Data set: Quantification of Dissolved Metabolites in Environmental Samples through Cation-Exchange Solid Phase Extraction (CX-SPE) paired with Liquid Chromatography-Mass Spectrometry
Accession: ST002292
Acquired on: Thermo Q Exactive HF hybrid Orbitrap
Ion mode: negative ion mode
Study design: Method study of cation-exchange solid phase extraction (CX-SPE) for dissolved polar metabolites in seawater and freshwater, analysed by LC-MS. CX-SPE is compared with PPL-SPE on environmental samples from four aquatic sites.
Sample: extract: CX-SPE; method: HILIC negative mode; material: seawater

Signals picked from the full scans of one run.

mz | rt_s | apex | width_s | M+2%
128.032 | 617 | 1.7e6 | 12 | 5
95.975 | 620 | 8.6e5 | 8 | -
61.987 | 622 | 1.8e6 | 5 | -
129.019 | 628 | 1.7e6 | 11 | -
85.028 | 628 | 4.1e5 | 17 | -
61.987 | 630 | 6.9e6 | 4 | -
107.035 | 630 | 6.2e6 | 4 | -
132.056 | 630 | 2.5e6 | 5 | -
121.051 | 630 | 2.5e6 | 3 | 17
109.040 | 630 | 2.0e6 | 5 | -
145.051 | 630 | 1.5e6 | 5 | -
82.040 | 630 | 1.4e6 | 5 | -
66.009 | 630 | 1.2e6 | 3 | -
131.036 | 630 | 1.1e6 | 4 | 18
118.040 | 630 | 1.1e6 | 4 | -
91.029 | 630 | 1.1e6 | 6 | -
133.051 | 630 | 1.0e6 | 4 | -
148.051 | 630 | 9.8e5 | 5 | -
171.067 | 630 | 9.7e5 | 4 | -
134.035 | 630 | 9.3e5 | 5 | -
122.035 | 630 | 8.8e5 | 4 | -
163.062 | 630 | 8.5e5 | 5 | -
159.067 | 630 | 7.8e5 | 4 | -
120.056 | 630 | 7.5e5 | 5 | 18
157.051 | 630 | 6.9e5 | 5 | -
147.067 | 630 | 6.7e5 | 5 | -
90.009 | 630 | 6.2e5 | 4 | -
130.040 | 630 | 5.8e5 | 5 | -
150.067 | 630 | 5.7e5 | 5 | -
135.067 | 630 | 5.5e5 | 3 | -
175.062 | 630 | 5.3e5 | 5 | -
173.083 | 630 | 5.3e5 | 4 | -
105.045 | 630 | 5.2e5 | 6 | -
200.094 | 630 | 5.1e5 | 3 | -
92.024 | 630 | 5.1e5 | 6 | -
179.057 | 630 | 4.9e5 | 3 | -
186.078 | 630 | 4.7e5 | 5 | -
95.024 | 630 | 4.6e5 | 5 | -
81.045 | 630 | 4.6e5 | 6 | -
96.959 | 630 | 4.6e5 | 7 | -
